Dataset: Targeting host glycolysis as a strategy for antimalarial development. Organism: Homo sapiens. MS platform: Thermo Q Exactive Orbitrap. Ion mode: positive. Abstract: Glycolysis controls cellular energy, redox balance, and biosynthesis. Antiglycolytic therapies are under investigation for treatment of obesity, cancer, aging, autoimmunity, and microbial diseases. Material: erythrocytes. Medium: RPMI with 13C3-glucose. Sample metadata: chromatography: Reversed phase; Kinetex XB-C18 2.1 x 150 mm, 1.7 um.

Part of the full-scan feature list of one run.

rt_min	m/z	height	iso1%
1.04	89.523	5.8e5	-
1.04	80.035	5.7e5	-
1.04	164.067	5.6e5	-
1.04	192.062	5.0e5	-
1.04	286.958	4.8e5	-
1.04	114.559	4.7e5	-
1.04	174.025	3.4e5	-
1.04	239.967	2.6e5	-
1.04	183.062	2.5e5	-
1.04	263.010	2.5e5	-
1.06	203.223	1.1e7	11
1.06	147.113	4.8e6	7
1.06	129.139	4.3e6	7
1.06	133.097	3.5e6	5
1.06	116.071	2.8e6	-
1.06	130.086	2.2e6	8
1.06	112.112	2.0e6	8
1.06	84.082	1.2e6	-
1.06	201.072	4.7e5	-
1.06	70.066	3.9e5	-
1.07	146.165	1.2e7	8
1.07	215.223	2.8e6	13
1.07	156.077	2.0e6	-
1.07	157.084	1.5e6	7
1.07	271.188	8.8e5	13
1.07	268.960	4.7e5	-
1.07	110.072	3.9e5	-
1.07	334.911	3.7e5	-
1.07	112.087	2.7e5	-
1.07	171.099	2.4e5	-
1.08	204.957	7.7e5	-
1.08	122.058	6.4e5	-
1.08	318.937	5.0e5	-
1.08	96.043	3.3e5	-
1.08	340.932	3.2e5	-
1.08	402.899	2.9e5	-
1.10	304.892	1.7e6	14
1.10	288.918	1.6e6	14
1.10	239.162	1.5e6	15
1.10	440.867	8.5e5	19
1.10	272.944	8.4e5	16
1.10	236.905	8.4e5	-
1.10	372.880	7.5e5	17
1.10	356.906	6.7e5	-
1.10	424.893	5.6e5	-
1.10	99.532	3.6e5	-
1.10	220.930	3.1e5	-
1.10	492.880	2.9e5	-
1.10	237.146	2.6e5	-
1.11	122.925	2.8e7	-
1.11	320.866	1.6e6	14
1.11	301.141	1.1e6	17
1.11	456.841	8.2e5	16
1.11	388.853	5.6e5	-
1.11	508.855	4.8e5	-
1.11	524.829	4.7e5	-
1.11	472.815	4.6e5	-
1.11	177.061	4.0e5	-
1.11	592.816	3.7e5	-
1.11	540.803	3.6e5	-
1.11	576.842	3.6e5	-
1.11	608.790	3.6e5	-
1.11	676.777	3.3e5	-
1.11	660.803	3.0e5	-
1.11	744.764	2.5e5	-
1.12	317.115	2.2e6	18
1.12	514.875	3.0e5	-
1.12	253.120	3.0e5	-
1.12	169.095	2.5e5	-
1.13	90.977	3.3e6	-
1.13	462.861	2.6e6	6
1.13	226.951	2.2e6	-
1.13	698.771	1.3e6	11
1.13	378.900	1.2e6	-
1.13	530.849	1.1e6	-
1.13	158.964	9.8e5	-
1.13	173.057	8.3e5	-
1.13	446.887	8.1e5	-
1.13	766.758	8.0e5	-
1.13	682.797	7.8e5	-
1.13	310.912	7.8e5	-
1.13	193.035	6.6e5	-
1.13	598.836	6.2e5	-
1.13	209.009	5.8e5	-
1.13	396.871	5.3e5	-
1.13	834.745	4.6e5	-
1.13	750.784	4.5e5	-
1.13	223.024	4.3e5	-
1.13	233.078	4.2e5	-
1.13	666.823	3.4e5	-
1.13	245.078	3.1e5	-
1.13	325.177	3.0e5	-
1.13	344.983	3.0e5	-
1.13	768.757	2.9e5	-
1.13	153.100	2.8e5	-
1.13	818.772	2.8e5	-
1.13	108.949	2.5e5	-
1.13	249.052	2.4e5	-
1.14	274.873	2.8e7	4
1.14	258.899	1.9e7	3
1.14	290.847	1.3e7	3
1.14	206.886	9.7e6	2
1.14	242.925	9.4e6	3
1.14	190.912	8.8e6	3
1.14	426.822	6.3e6	5
1.14	494.809	6.3e6	7
1.14	410.848	6.0e6	6
1.14	189.160	5.0e6	9
1.14	478.835	4.9e6	8
1.14	510.783	4.8e6	8
1.14	342.860	4.5e6	4
1.14	358.834	3.6e6	-
1.14	394.874	3.6e6	-
1.14	106.951	3.4e6	-
1.14	562.796	3.1e6	8
1.14	578.770	3.1e6	-
1.14	326.886	2.8e6	-
1.14	546.823	2.3e6	8
1.14	174.938	2.3e6	-
1.14	646.758	2.2e6	-
1.14	526.757	2.1e6	-
1.14	630.784	2.1e6	10
1.14	662.732	2.0e6	-
1.14	714.745	1.8e6	-
1.14	594.744	1.6e6	-
1.14	730.719	1.5e6	17
1.14	614.810	1.3e6	-
1.14	798.706	1.3e6	20
1.14	782.732	1.2e6	19
1.14	287.162	1.1e6	14
1.14	580.769	1.0e6	-
1.14	746.693	1.0e6	-
1.14	528.755	1.0e6	-
1.14	814.680	9.9e5	-
1.14	360.832	9.3e5	-
1.14	648.756	9.0e5	-
1.14	678.705	8.6e5	-
1.14	158.165	8.3e5	-
1.14	664.730	8.2e5	-
1.14	866.693	8.1e5	20
1.14	596.742	7.7e5	-
1.14	850.719	7.6e5	-
1.14	882.667	6.7e5	-
1.14	716.744	6.7e5	-
1.14	458.770	6.3e5	-
1.14	830.654	5.1e5	-
1.14	816.679	5.0e5	-
1.14	748.691	5.0e5	-
1.14	374.808	4.7e5	-
1.14	680.704	4.6e5	-
1.14	278.869	4.4e5	-
1.14	762.667	3.9e5	-
1.14	294.843	3.9e5	-
1.14	328.884	3.8e5	-
1.14	216.015	3.6e5	-
1.14	884.666	3.5e5	-
1.14	227.115	3.4e5	-
1.14	616.808	3.3e5	-
1.14	832.652	3.3e5	-
1.14	126.921	3.1e5	-
1.14	460.767	2.8e5	-
1.14	150.977	2.8e5	-
1.14	219.083	2.6e5	-
1.14	852.718	2.5e5	-
1.14	514.779	2.4e5	-
1.15	122.925	5.1e7	1
1.15	442.796	3.1e6	-
1.15	236.079	3.0e6	-
1.15	444.794	1.3e6	-
1.15	235.057	8.8e5	-
1.15	251.031	7.1e5	-
1.15	610.718	5.8e5	-
1.15	166.951	4.9e5	-
1.15	542.731	4.7e5	-
1.15	284.137	3.1e5	-
1.15	231.988	2.8e5	-
1.15	612.716	2.8e5	-
1.15	544.729	2.7e5	-
1.16	315.017	7.5e7	8
1.16	383.005	1.3e7	-
1.16	398.979	1.1e7	-
1.16	450.992	6.8e6	-
1.16	466.966	6.3e6	-
1.16	367.031	6.3e6	-
1.16	435.018	2.7e6	-
1.16	518.980	2.6e6	-
1.16	385.002	2.4e6	-
1.16	602.941	2.2e6	-
1.16	618.915	2.1e6	-
1.16	357.249	2.0e6	-
1.16	686.902	1.9e6	-
1.16	702.876	1.8e6	-
1.16	351.057	1.6e6	-
1.16	84.912	1.5e6	-
1.16	670.928	1.4e6	-
1.16	213.075	1.3e6	-
1.16	586.967	1.3e6	-
1.16	255.136	1.0e6	-
1.16	503.006	9.8e5	-
1.16	208.972	8.9e5	-
1.16	754.889	7.6e5	-
1.16	197.101	5.9e5	-
1.16	192.999	5.9e5	-
1.16	654.954	5.9e5	-
1.16	86.909	5.5e5	-
1.16	220.106	3.8e5	-
1.16	246.181	3.4e5	-
1.16	238.078	2.5e5	-
1.17	277.061	4.2e8	8
1.17	261.088	1.8e8	8
1.17	299.043	5.9e7	8
1.17	104.107	3.2e7	5
1.17	515.160	1.4e7	20
1.17	499.186	1.2e7	19
1.17	175.119	1.1e7	7
1.17	283.070	1.1e7	8
1.17	575.098	7.2e6	-
1.17	591.072	5.3e6	-
1.17	537.142	4.7e6	-
1.17	559.124	4.5e6	-
1.17	179.128	4.4e6	-
1.17	296.066	3.7e6	-
1.17	222.988	3.3e6	-
1.17	207.014	3.1e6	-
1.17	553.116	2.9e6	-
1.17	593.069	1.8e6	-
1.17	643.085	1.7e6	-
1.17	200.068	1.6e6	-
1.17	281.055	1.3e6	-
1.17	280.092	1.2e6	-
1.17	241.008	1.1e6	-
1.17	191.040	9.0e5	-
1.17	244.018	8.7e5	-
1.17	69.265	8.1e5	-
1.17	259.992	5.9e5	-
1.17	198.124	5.0e5	-
1.17	201.934	3.7e5	-
1.18	239.106	4.1e8	8
1.18	156.042	6.5e7	6
1.18	477.204	5.8e7	19
1.18	206.063	4.7e7	-
1.18	203.052	4.3e7	7
1.18	162.112	3.5e7	7
1.18	140.068	3.5e7	-
1.18	147.076	3.1e7	5
1.18	222.036	2.6e7	-
1.18	219.026	2.4e7	6
1.18	79.021	2.0e7	-
1.18	130.050	2.0e7	5
1.18	385.175	6.8e6	-
1.18	185.032	4.6e6	-
1.18	120.066	4.0e6	-
1.18	169.058	3.7e6	-
1.18	715.302	2.8e6	-
1.18	133.061	2.7e6	-
1.18	240.104	2.4e6	-
1.18	176.103	2.3e6	-
1.18	106.050	2.2e6	-
1.18	159.076	2.1e6	-
1.18	224.035	1.8e6	-
1.18	753.258	1.3e6	-
1.18	258.110	8.6e5	-
1.18	151.048	6.4e5	-
1.18	99.093	6.2e5	-
1.18	155.043	5.6e5	-
1.18	198.053	5.6e5	-
1.18	148.004	5.0e5	-
1.18	184.073	4.0e5	-
1.18	163.978	3.6e5	-
1.19	132.077	4.2e8	4
1.19	118.086	1.4e8	6
1.19	129.066	1.5e7	-
1.19	146.118	1.4e7	8
1.19	90.056	8.8e6	-
1.19	170.033	8.5e6	-
1.19	74.061	7.4e6	-
1.19	114.067	6.1e6	-
1.19	133.074	4.7e6	-
1.19	138.055	3.5e6	-
1.19	154.059	2.9e6	-
1.19	136.048	2.3e6	-
1.19	242.642	2.2e6	-
1.19	244.079	1.8e6	-
1.19	149.023	1.7e6	-
1.19	113.108	1.0e6	-
1.19	152.022	8.1e5	-
1.19	191.104	4.1e5	-
1.20	116.071	5.0e7	6
1.20	399.129	1.4e7	-
1.20	160.133	1.4e7	9
1.20	192.159	4.6e6	-
1.20	260.053	3.1e6	-
1.20	70.066	3.1e6	-
1.20	166.084	1.7e6	-
1.20	188.128	1.2e6	-
1.20	214.141	1.1e6	-
1.20	128.071	2.5e5	-
1.21	101.004	2.9e8	2
1.21	132.102	1.5e8	6
1.21	319.505	5.1e7	-
1.21	319.304	4.6e7	-
1.21	86.097	4.6e7	5
1.21	116.977	4.0e7	2
1.21	204.123	3.7e7	10
1.21	123.056	3.0e7	8
1.21	319.705	2.9e7	-
1.21	179.017	2.4e7	5
1.21	182.081	1.8e7	11
1.21	150.058	1.7e7	5
1.21	241.154	1.5e7	14
1.21	230.096	1.3e7	9
1.21	144.102	1.2e7	-
1.21	72.082	1.1e7	-
1.21	182.058	8.4e6	-
1.21	218.139	7.6e6	-
1.21	229.155	7.4e6	-
1.21	136.076	7.3e6	-
1.21	249.243	6.9e6	23
1.21	375.224	5.0e6	21
1.21	153.139	4.1e6	-
1.21	137.046	4.0e6	-
1.21	249.494	4.0e6	-
1.21	133.032	3.5e6	-
1.21	210.116	3.2e6	-
1.21	262.128	2.5e6	-
1.21	268.051	2.4e6	-
1.21	334.907	2.4e6	-
1.21	468.194	2.3e6	-
1.21	102.003	2.2e6	-
1.21	142.030	2.2e6	-
1.21	186.106	2.1e6	-
1.21	285.610	2.0e6	65
1.21	134.027	2.0e6	-
1.21	186.112	1.9e6	-
1.21	295.941	1.8e6	61
1.21	370.175	1.7e6	-
1.21	464.767	1.5e6	-
1.21	262.165	1.3e6	-
1.21	205.119	1.3e6	-
1.21	242.079	1.2e6	-
1.21	322.703	1.2e6	-
1.21	339.318	1.1e6	-
1.21	464.516	1.0e6	-
1.21	374.857	1.0e6	-
1.21	861.135	1.0e6	-
1.21	406.629	1.0e6	-
1.21	861.385	9.8e5	-
1.21	215.139	8.6e5	-
1.21	714.391	7.9e5	-
1.21	174.149	6.8e5	-
1.21	175.108	6.5e5	-
1.21	247.129	4.6e5	-
1.21	531.294	3.1e5	-
1.21	180.017	3.0e5	-
1.22	414.215	1.7e7	24
1.22	134.045	1.2e7	-
1.22	366.179	6.1e6	43
1.22	406.128	5.5e6	-
1.22	405.877	5.2e6	68
1.22	120.081	5.1e6	-
1.22	366.346	5.1e6	-
1.22	779.518	4.3e6	-
1.22	779.610	4.2e6	-
1.22	165.055	4.1e6	-
1.22	779.428	3.9e6	-
1.22	366.012	3.8e6	69
1.22	857.369	3.8e6	-
1.22	714.726	3.7e6	-
1.22	439.213	3.3e6	-
1.22	714.643	3.0e6	75
1.22	324.903	2.7e6	-
1.22	299.886	2.4e6	-
1.22	300.087	2.2e6	-
1.22	439.012	2.0e6	-
1.22	714.475	2.0e6	148
1.22	325.104	1.8e6	-
1.22	857.169	1.8e6	-
1.22	779.881	1.7e6	-
1.22	779.791	1.7e6	-
1.22	102.055	1.6e6	-
1.22	366.680	1.4e6	-
1.22	374.606	1.2e6	-
1.22	439.614	1.1e6	-
1.22	213.142	1.1e6	-
1.22	659.747	9.8e5	-
1.22	779.973	8.2e5	-
1.22	168.020	7.8e5	-
1.22	857.068	7.6e5	-
1.22	338.516	6.8e5	-
1.22	614.356	6.8e5	-
1.22	439.814	6.8e5	-
1.22	322.905	6.7e5	-
1.22	409.631	4.7e5	-
1.23	166.086	5.5e6	-
1.23	398.241	4.0e6	22
1.23	714.559	3.9e6	91
1.23	350.117	3.2e6	16
1.23	439.413	3.1e6	-
1.23	789.467	2.7e6	50
1.23	779.334	1.6e6	-
